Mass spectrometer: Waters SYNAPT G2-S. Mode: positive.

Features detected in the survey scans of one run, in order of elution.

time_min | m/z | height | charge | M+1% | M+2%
10.58 | 533.306 | 4.6e2 | - | - | -
10.58 | 677.513 | 3.7e2 | - | - | -
10.58 | 936.606 | 3.4e2 | - | - | -
10.58 | 504.437 | 3.3e2 | - | - | -
10.58 | 577.450 | 3.3e2 | - | - | -
10.58 | 871.728 | 3.2e2 | - | - | -
10.58 | 825.772 | 3.1e2 | - | - | -
10.60 | 772.612 | 2.4e3 | 1 | 44 | -
10.60 | 770.564 | 3.9e2 | - | - | -
10.60 | 859.610 | 3.7e2 | - | - | -
10.60 | 789.588 | 3.2e2 | - | - | -
10.62 | 728.588 | 2.1e3 | - | - | -
10.62 | 860.605 | 7.8e2 | - | - | -
10.62 | 935.604 | 3.2e2 | - | - | -
10.62 | 815.641 | 3.1e2 | - | - | -
10.63 | 870.650 | 5.6e3 | 1 | 53 | 17
10.63 | 666.638 | 8.0e2 | 1 | 40 | -
10.63 | 799.678 | 3.1e2 | - | - | -
10.65 | 684.563 | 1.5e3 | - | - | -
10.65 | 445.265 | 8.2e2 | - | - | -
10.65 | 891.578 | 7.9e2 | 1 | 42 | -
10.65 | 280.097 | 3.6e2 | - | - | -
10.65 | 831.576 | 3.5e2 | 1 | 61 | -
10.67 | 847.550 | 8.0e2 | - | - | -
10.67 | 551.503 | 4.9e2 | - | - | -
10.69 | 596.509 | 8.4e2 | - | - | -
10.69 | 959.713 | 4.0e2 | - | - | -
10.69 | 820.642 | 3.7e2 | - | - | -
10.70 | 804.535 | 9.2e2 | - | - | -
10.70 | 638.478 | 3.8e2 | - | - | -
10.70 | 430.386 | 3.5e2 | - | - | -
10.70 | 173.078 | 3.5e2 | - | - | -
10.70 | 771.557 | 3.2e2 | - | - | -
10.70 | 831.694 | 3.0e2 | - | - | -
10.70 | 788.553 | 3.0e2 | - | - | -
10.72 | 552.484 | 1.1e3 | - | - | -
10.72 | 828.623 | 7.5e2 | 1 | 34 | -
10.72 | 848.555 | 5.1e2 | - | - | -
10.72 | 734.536 | 4.3e2 | - | - | -
10.72 | 896.763 | 4.2e2 | 1 | 57 | -
10.72 | 874.783 | 4.0e2 | - | - | -
10.72 | 908.705 | 3.4e2 | - | - | -
10.74 | 635.487 | 2.4e3 | 2 | 79 | -
10.74 | 227.201 | 1.1e3 | - | - | -
10.74 | 447.406 | 9.3e2 | - | - | -
10.74 | 732.515 | 7.8e2 | 1 | 51 | -
10.74 | 742.618 | 4.8e2 | 1 | 63 | -
10.74 | 702.529 | 4.4e2 | - | - | -
10.74 | 469.328 | 3.9e2 | - | - | -
10.74 | 747.559 | 3.9e2 | - | - | -
10.74 | 627.476 | 3.2e2 | - | - | -
10.74 | 871.698 | 3.2e2 | - | - | -
10.74 | 517.338 | 3.1e2 | - | - | -
10.75 | 803.527 | 1.3e3 | - | - | -
10.75 | 217.105 | 5.1e2 | - | - | -
10.75 | 770.559 | 4.9e2 | - | - | -
10.75 | 788.566 | 4.2e2 | - | - | -
10.75 | 864.591 | 3.5e2 | - | - | -
10.75 | 717.511 | 3.5e2 | - | - | -
10.75 | 832.693 | 3.1e2 | - | - | -
10.75 | 773.659 | 3.0e2 | - | - | -
10.75 | 743.516 | 3.0e2 | - | - | -
10.78 | 759.500 | 1.7e3 | 1 | 42 | 25
10.78 | 759.221 | 1.1e3 | 1 | 67 | 42
10.78 | 455.348 | 9.8e2 | - | - | -
10.78 | 471.285 | 9.5e2 | 1 | 22 | -
10.78 | 810.752 | 7.4e2 | - | - | -
10.78 | 455.312 | 7.3e2 | - | - | -
10.78 | 794.722 | 5.5e2 | - | - | -
10.78 | 850.786 | 5.5e2 | - | - | -
10.78 | 801.636 | 5.2e2 | 1 | 35 | -
10.78 | 577.436 | 5.0e2 | - | - | -
10.78 | 787.551 | 4.8e2 | - | - | -
10.78 | 801.690 | 4.4e2 | - | - | -
10.78 | 703.488 | 3.7e2 | - | - | -
10.78 | 456.318 | 3.6e2 | - | - | -
10.78 | 839.790 | 3.3e2 | - | - | -
10.78 | 311.295 | 3.2e2 | - | - | -
10.80 | 743.527 | 7.5e2 | 1 | 66 | -
10.80 | 824.775 | 6.1e2 | - | - | -
10.80 | 897.726 | 5.8e2 | - | - | -
10.80 | 857.698 | 5.5e2 | - | - | -
10.80 | 720.531 | 5.3e2 | - | - | -
10.80 | 539.378 | 4.7e2 | 1 | 44 | -
10.80 | 665.385 | 3.4e2 | - | - | -
10.82 | 694.545 | 4.6e3 | - | - | -
10.82 | 610.183 | 4.3e3 | 1 | 54 | 41
10.82 | 715.475 | 1.7e3 | - | - | -
10.82 | 758.221 | 1.4e3 | - | - | -
10.82 | 831.683 | 8.0e2 | - | - | -
10.82 | 402.357 | 4.1e2 | - | - | -
10.82 | 388.394 | 3.5e2 | - | - | -
10.82 | 717.477 | 3.4e2 | - | - | -
10.82 | 561.363 | 3.4e2 | - | - | -
10.82 | 844.694 | 3.1e2 | - | - | -
10.83 | 928.694 | 6.4e2 | - | - | -
10.83 | 696.552 | 4.7e2 | - | - | -
10.83 | 864.674 | 3.9e2 | - | - | -
10.85 | 489.209 | 6.8e2 | - | - | -
10.85 | 601.435 | 6.1e2 | - | - | -
10.85 | 587.546 | 5.7e2 | - | - | -
10.85 | 820.735 | 3.8e2 | - | - | -
10.87 | 565.566 | 4.6e2 | - | - | -
10.87 | 588.553 | 4.2e2 | - | - | -
10.87 | 870.744 | 4.1e2 | - | - | -
10.89 | 695.549 | 2.0e3 | - | - | -
10.89 | 716.479 | 8.1e2 | - | - | -
10.89 | 700.506 | 6.5e2 | - | - | -
10.89 | 677.436 | 5.9e2 | - | - | -
10.89 | 958.700 | 3.9e2 | - | - | -
10.89 | 672.453 | 3.7e2 | - | - | -
10.89 | 661.460 | 3.2e2 | 1 | 57 | -
10.89 | 603.519 | 3.2e2 | - | - | -
10.89 | 908.710 | 3.2e2 | - | - | -
10.90 | 655.475 | 1.3e3 | - | - | -
10.90 | 817.657 | 5.7e2 | - | - | -
10.90 | 714.591 | 4.2e2 | 1 | 49 | -
10.90 | 430.387 | 4.1e2 | - | - | -
10.90 | 747.550 | 4.0e2 | - | - | -
10.90 | 551.506 | 3.9e2 | - | - | -
10.90 | 598.629 | 3.4e2 | - | - | -
10.90 | 814.599 | 3.2e2 | - | - | -
10.92 | 650.520 | 1.3e3 | 1 | 46 | -
10.92 | 522.471 | 5.0e2 | - | - | -
10.92 | 787.677 | 3.6e2 | - | - | -
10.94 | 703.455 | 8.7e2 | 1 | 23 | -
10.94 | 719.531 | 4.7e2 | - | - | -
10.94 | 177.114 | 3.9e2 | - | - | -
10.94 | 902.810 | 3.7e2 | - | - | -
10.94 | 682.523 | 3.3e2 | - | - | -
10.94 | 849.769 | 3.1e2 | - | - | -
10.94 | 799.679 | 3.0e2 | - | - | -
10.95 | 494.565 | 2.5e3 | 1 | 37 | -
10.95 | 671.448 | 1.1e3 | - | - | -
10.95 | 964.762 | 6.1e2 | - | - | -
10.95 | 550.343 | 5.4e2 | - | - | -
10.95 | 627.426 | 4.6e2 | - | - | -
10.95 | 810.745 | 4.2e2 | - | - | -
10.95 | 522.383 | 3.9e2 | - | - | -
10.95 | 843.696 | 3.7e2 | - | - | -
10.97 | 840.635 | 1.5e3 | - | - | -
10.97 | 611.449 | 5.6e2 | 1 | 44 | -
10.97 | 846.704 | 5.1e2 | - | - | -
10.97 | 538.352 | 4.4e2 | - | - | -
10.97 | 301.075 | 4.4e2 | - | - | -
10.97 | 844.682 | 4.2e2 | - | - | -
10.97 | 667.563 | 4.1e2 | - | - | -
10.97 | 447.325 | 3.4e2 | - | - | -
10.97 | 915.683 | 3.4e2 | - | - | -
10.97 | 900.794 | 3.3e2 | - | - | -
10.97 | 856.686 | 3.2e2 | - | - | -
10.99 | 840.644 | 1.8e3 | - | - | -
10.99 | 720.522 | 5.5e2 | - | - | -
10.99 | 177.111 | 3.4e2 | - | - | -
10.99 | 842.668 | 3.3e2 | - | - | -
10.99 | 335.125 | 3.3e2 | - | - | -
11.01 | 705.498 | 3.6e2 | - | - | -
11.01 | 651.520 | 3.1e2 | - | - | -
11.02 | 664.509 | 2.1e3 | 2 | 83 | -
11.02 | 506.320 | 5.6e2 | - | - | -
11.02 | 656.497 | 4.7e2 | - | - | -
11.02 | 577.446 | 3.5e2 | - | - | -
11.02 | 539.365 | 3.4e2 | - | - | -
11.05 | 269.098 | 8.3e2 | - | - | -
11.05 | 738.576 | 7.9e2 | - | - | -
11.05 | 822.752 | 7.2e2 | - | - | -
11.05 | 782.722 | 7.2e2 | - | - | -
11.05 | 836.765 | 6.9e2 | - | - | -
11.05 | 566.391 | 6.2e2 | - | - | -
11.05 | 815.653 | 5.7e2 | 1 | 50 | -
11.05 | 832.682 | 4.3e2 | - | - | -
11.05 | 848.777 | 4.3e2 | - | - | -
11.05 | 780.709 | 4.0e2 | - | - | -
11.05 | 825.776 | 3.9e2 | - | - | -
11.05 | 809.742 | 3.6e2 | - | - | -
11.05 | 665.386 | 3.4e2 | - | - | -
11.05 | 872.724 | 3.4e2 | - | - | -
11.05 | 383.315 | 3.3e2 | - | - | -
11.05 | 727.535 | 3.2e2 | - | - | -
11.07 | 796.612 | 2.5e3 | 1 | 37 | -
11.07 | 665.510 | 7.6e2 | - | - | -
11.07 | 859.721 | 4.0e2 | - | - | -
11.07 | 240.232 | 3.8e2 | - | - | -
11.07 | 379.194 | 3.3e2 | - | - | -
11.09 | 830.671 | 3.7e2 | - | - | -
11.09 | 720.539 | 3.0e2 | - | - | -
11.10 | 719.520 | 7.8e2 | - | - | -
11.10 | 846.696 | 4.4e2 | - | - | -
11.10 | 808.743 | 3.7e2 | - | - | -
11.10 | 923.741 | 3.2e2 | - | - | -
11.12 | 469.328 | 3.4e3 | - | - | -
11.12 | 485.302 | 2.9e3 | 1 | 36 | -
11.12 | 776.536 | 4.6e2 | - | - | -
11.12 | 915.667 | 4.0e2 | - | - | -
11.12 | 351.142 | 3.6e2 | - | - | -
11.12 | 775.620 | 3.2e2 | - | - | -
11.12 | 439.194 | 3.1e2 | - | - | -
11.14 | 831.676 | 5.1e2 | - | - | -
11.14 | 283.262 | 4.1e2 | - | - | -
11.14 | 594.367 | 4.1e2 | - | - | -
11.14 | 839.288 | 3.4e2 | - | - | -
11.14 | 709.416 | 3.3e2 | - | - | -
11.15 | 789.634 | 5.2e2 | - | - | -
11.15 | 447.346 | 4.2e2 | - | - | -
11.15 | 421.351 | 3.7e2 | - | - | -
11.17 | 752.588 | 2.1e3 | 1 | 37 | -
11.17 | 470.332 | 1.0e3 | - | - | -
11.17 | 851.787 | 4.2e2 | - | - | -
11.17 | 658.511 | 3.2e2 | - | - | -
11.19 | 640.587 | 5.7e3 | 1 | 41 | 9
11.19 | 487.304 | 4.4e2 | - | - | -
11.19 | 902.815 | 4.2e2 | - | - | -
11.19 | 761.569 | 3.6e2 | - | - | -
11.19 | 717.559 | 3.0e2 | - | - | -
11.21 | 557.410 | 4.4e2 | - | - | -
11.21 | 577.438 | 4.0e2 | - | - | -
11.22 | 493.354 | 5.0e2 | - | - | -
11.22 | 873.726 | 4.7e2 | - | - | -
11.22 | 173.078 | 3.4e2 | - | - | -
11.22 | 610.183 | 3.3e2 | - | - | -
11.26 | 708.561 | 2.2e3 | 1 | 40 | -
11.26 | 448.376 | 6.7e2 | - | - | -
11.26 | 841.665 | 5.1e2 | - | - | -
11.26 | 923.742 | 4.4e2 | - | - | -
11.26 | 897.741 | 3.1e2 | - | - | -
11.27 | 610.576 | 9.3e2 | 1 | 45 | -
11.27 | 559.517 | 6.5e2 | - | - | -
11.27 | 464.350 | 6.1e2 | - | - | -
11.27 | 523.472 | 4.9e2 | - | - | -
11.27 | 871.657 | 4.2e2 | - | - | -
11.27 | 777.543 | 3.8e2 | - | - | -
11.27 | 815.707 | 3.5e2 | - | - | -
11.27 | 575.488 | 3.5e2 | - | - | -
11.27 | 837.773 | 3.3e2 | - | - | -
11.29 | 732.519 | 6.5e2 | 1 | 71 | -
11.29 | 846.706 | 5.1e2 | - | - | -
11.29 | 600.520 | 4.7e2 | - | - | -
11.29 | 827.650 | 4.0e2 | - | - | -
11.29 | 896.768 | 3.7e2 | 1 | 49 | -
11.29 | 598.628 | 3.3e2 | - | - | -
11.29 | 727.542 | 3.1e2 | - | - | -
11.29 | 892.671 | 3.1e2 | - | - | -
11.32 | 824.773 | 1.0e3 | - | - | -
11.32 | 621.450 | 9.4e2 | 1 | 45 | -
11.32 | 794.721 | 8.7e2 | - | - | -
11.32 | 401.239 | 8.6e2 | - | - | -
11.32 | 733.534 | 7.8e2 | - | - | -
11.32 | 789.633 | 7.0e2 | - | - | -
11.32 | 815.658 | 6.7e2 | - | - | -
11.32 | 803.652 | 6.6e2 | 1 | 51 | -
11.32 | 876.794 | 6.4e2 | - | - | -
11.32 | 823.753 | 6.3e2 | - | - | -
11.32 | 258.279 | 6.3e2 | - | - | -
11.32 | 580.514 | 5.4e2 | - | - | -
11.32 | 688.474 | 5.2e2 | - | - | -
11.32 | 857.703 | 5.2e2 | 1 | 52 | -
11.32 | 829.724 | 5.0e2 | - | - | -
11.32 | 869.700 | 4.9e2 | - | - | -
11.32 | 743.523 | 4.8e2 | - | - | -
11.32 | 689.477 | 4.7e2 | - | - | -
11.32 | 537.486 | 4.6e2 | - | - | -
11.32 | 917.696 | 4.4e2 | - | - | -
11.32 | 815.717 | 4.3e2 | - | - | -
11.32 | 430.389 | 3.8e2 | - | - | -
11.32 | 842.725 | 3.8e2 | - | - | -
11.32 | 537.534 | 3.7e2 | - | - | -
11.32 | 826.635 | 3.7e2 | - | - | -
11.32 | 577.519 | 3.7e2 | - | - | -
11.32 | 828.674 | 3.7e2 | - | - | -
11.32 | 898.734 | 3.5e2 | - | - | -
11.32 | 677.477 | 3.3e2 | - | - | -
11.32 | 816.646 | 3.2e2 | - | - | -
11.32 | 313.274 | 3.2e2 | - | - | -
11.32 | 539.359 | 3.1e2 | - | - | -
11.32 | 841.725 | 3.0e2 | - | - | -
11.34 | 626.659 | 3.1e3 | 1 | 61 | 16
11.34 | 768.707 | 4.9e2 | - | - | -
11.34 | 607.469 | 4.1e2 | - | - | -
11.34 | 667.604 | 4.0e2 | - | - | -
11.34 | 872.765 | 3.1e2 | - | - | -
11.35 | 829.673 | 5.4e2 | 1 | 70 | -
11.35 | 689.528 | 4.4e2 | - | - | -
11.35 | 199.181 | 3.6e2 | - | - | -
11.35 | 856.691 | 3.5e2 | - | - | -
11.35 | 883.700 | 3.5e2 | - | - | -
11.35 | 775.622 | 3.5e2 | - | - | -
11.37 | 693.528 | 1.9e3 | 2 | 72 | -
11.37 | 664.535 | 1.8e3 | - | - | -
11.37 | 726.532 | 5.6e2 | - | - | -
11.37 | 573.486 | 5.3e2 | - | - | -
11.37 | 583.406 | 3.9e2 | - | - | -
11.37 | 363.311 | 3.8e2 | - | - | -
11.37 | 664.465 | 3.7e2 | - | - | -
11.37 | 384.318 | 3.1e2 | - | - | -
11.39 | 593.418 | 6.1e3 | 1 | 30 | 10
11.39 | 572.488 | 2.2e3 | 1 | 36 | -
11.39 | 666.601 | 7.0e2 | - | - | -
11.39 | 495.353 | 6.0e2 | - | - | -
11.39 | 533.311 | 4.7e2 | - | - | -
11.39 | 675.520 | 3.7e2 | - | - | -
11.39 | 217.105 | 3.7e2 | - | - | -
11.39 | 883.709 | 3.6e2 | - | - | -
11.39 | 810.764 | 3.1e2 | - | - | -
11.41 | 577.444 | 3.0e3 | 1 | 34 | -
11.41 | 700.572 | 5.6e2 | - | - | -
11.41 | 820.652 | 4.4e2 | - | - | -
11.41 | 526.430 | 3.6e2 | - | - | -
11.41 | 635.489 | 3.6e2 | - | - | -
11.42 | 383.315 | 1.4e3 | - | - | -
11.42 | 489.210 | 7.5e2 | - | - | -
11.42 | 772.531 | 6.4e2 | 1 | 69 | -
11.42 | 698.592 | 4.7e2 | - | - | -
11.42 | 512.414 | 4.3e2 | - | - | -
11.42 | 717.508 | 3.7e2 | - | - | -
11.42 | 858.704 | 3.4e2 | - | - | -
11.44 | 485.303 | 2.5e3 | 1 | 36 | 16
11.44 | 814.573 | 7.8e2 | - | - | -
11.44 | 748.553 | 4.4e2 | - | - | -
11.44 | 923.736 | 4.2e2 | - | - | -
11.44 | 667.563 | 4.0e2 | - | - | -
11.44 | 827.628 | 3.9e2 | - | - | -
11.44 | 870.658 | 3.6e2 | - | - | -
11.44 | 149.024 | 3.4e2 | - | - | -
11.44 | 816.709 | 3.1e2 | - | - | -
11.46 | 705.508 | 9.1e2 | - | - | -
11.46 | 726.537 | 5.7e2 | - | - | -
11.46 | 489.286 | 5.6e2 | - | - | -
11.46 | 827.709 | 5.2e2 | - | - | -
11.46 | 607.385 | 5.0e2 | - | - | -
11.46 | 895.715 | 4.9e2 | - | - | -
11.46 | 842.709 | 4.6e2 | - | - | -
11.46 | 814.595 | 4.4e2 | - | - | -
11.46 | 871.701 | 4.2e2 | - | - | -
11.46 | 811.757 | 3.8e2 | - | - | -
11.46 | 898.784 | 3.4e2 | - | - | -
11.46 | 761.574 | 3.2e2 | - | - | -
11.46 | 733.576 | 3.1e2 | - | - | -
11.47 | 680.485 | 5.1e2 | 1 | 61 | -
11.47 | 215.126 | 4.5e2 | - | - | -
11.47 | 870.652 | 4.2e2 | - | - | -
11.47 | 280.097 | 4.0e2 | - | - | -
11.47 | 703.425 | 3.8e2 | - | - | -
11.47 | 809.741 | 3.5e2 | - | - | -
11.47 | 439.196 | 3.5e2 | - | - | -
11.47 | 549.486 | 3.2e2 | - | - | -
11.49 | 685.435 | 6.0e3 | 1 | 44 | 12
11.49 | 701.409 | 5.5e3 | 1 | 43 | -
11.49 | 765.568 | 6.9e2 | 1 | 42 | -
11.49 | 607.395 | 6.3e2 | - | - | -
11.49 | 551.503 | 6.0e2 | - | - | -
11.49 | 682.514 | 5.2e2 | 1 | 49 | -
11.49 | 776.545 | 4.2e2 | 1 | 79 | -
11.49 | 877.804 | 4.2e2 | - | - | -
11.49 | 731.582 | 4.1e2 | - | - | -
11.49 | 708.509 | 3.8e2 | - | - | -
11.49 | 483.345 | 3.6e2 | - | - | -
11.49 | 842.671 | 3.6e2 | - | - | -
11.49 | 802.697 | 3.6e2 | - | - | -
11.49 | 684.577 | 3.6e2 | - | - | -
11.49 | 722.507 | 3.5e2 | - | - | -
11.49 | 841.653 | 3.3e2 | - | - | -
11.49 | 754.689 | 3.1e2 | - | - | -
11.51 | 620.509 | 1.0e3 | - | - | -
11.51 | 361.366 | 6.5e2 | - | - | -
11.51 | 721.508 | 5.9e2 | 1 | 47 | -
11.51 | 923.751 | 5.3e2 | - | - | -
11.51 | 832.694 | 3.8e2 | - | - | -
11.51 | 733.542 | 3.7e2 | - | - | -
11.51 | 733.509 | 3.4e2 | - | - | -
11.51 | 801.640 | 3.4e2 | - | - | -
11.51 | 856.732 | 3.2e2 | - | - | -
11.53 | 549.417 | 6.2e2 | - | - | -
11.53 | 608.391 | 5.0e2 | - | - | -
11.53 | 823.765 | 3.6e2 | - | - | -
11.54 | 764.557 | 1.5e3 | 1 | 58 | 20
11.54 | 838.780 | 5.5e2 | - | - | -
11.54 | 747.559 | 4.2e2 | - | - | -
11.54 | 476.408 | 3.6e2 | - | - | -
11.54 | 849.781 | 3.5e2 | - | - | -
11.54 | 570.458 | 3.4e2 | - | - | -
11.56 | 764.563 | 1.6e3 | 1 | 54 | 19
11.56 | 790.576 | 1.2e3 | 1 | 43 | -
11.56 | 857.695 | 6.1e2 | - | - | -
11.56 | 638.483 | 5.4e2 | - | - | -
11.56 | 706.507 | 5.1e2 | - | - | -
11.59 | 570.597 | 2.7e3 | 1 | 39 | -
11.59 | 549.412 | 1.1e3 | - | - | -
11.59 | 796.734 | 1.0e3 | - | - | -
11.59 | 843.687 | 9.6e2 | - | - | -
11.59 | 810.752 | 9.3e2 | - | - | -
11.59 | 304.300 | 7.3e2 | - | - | -
11.59 | 897.733 | 6.9e2 | - | - | -
11.59 | 808.738 | 6.8e2 | - | - | -
11.59 | 876.799 | 6.6e2 | - | - | -
11.59 | 871.732 | 6.0e2 | - | - | -
11.59 | 566.390 | 5.8e2 | - | - | -
11.59 | 815.649 | 5.8e2 | - | - | -
11.59 | 499.320 | 5.8e2 | - | - | -
11.59 | 780.708 | 5.6e2 | - | - | -
11.59 | 654.602 | 5.0e2 | - | - | -
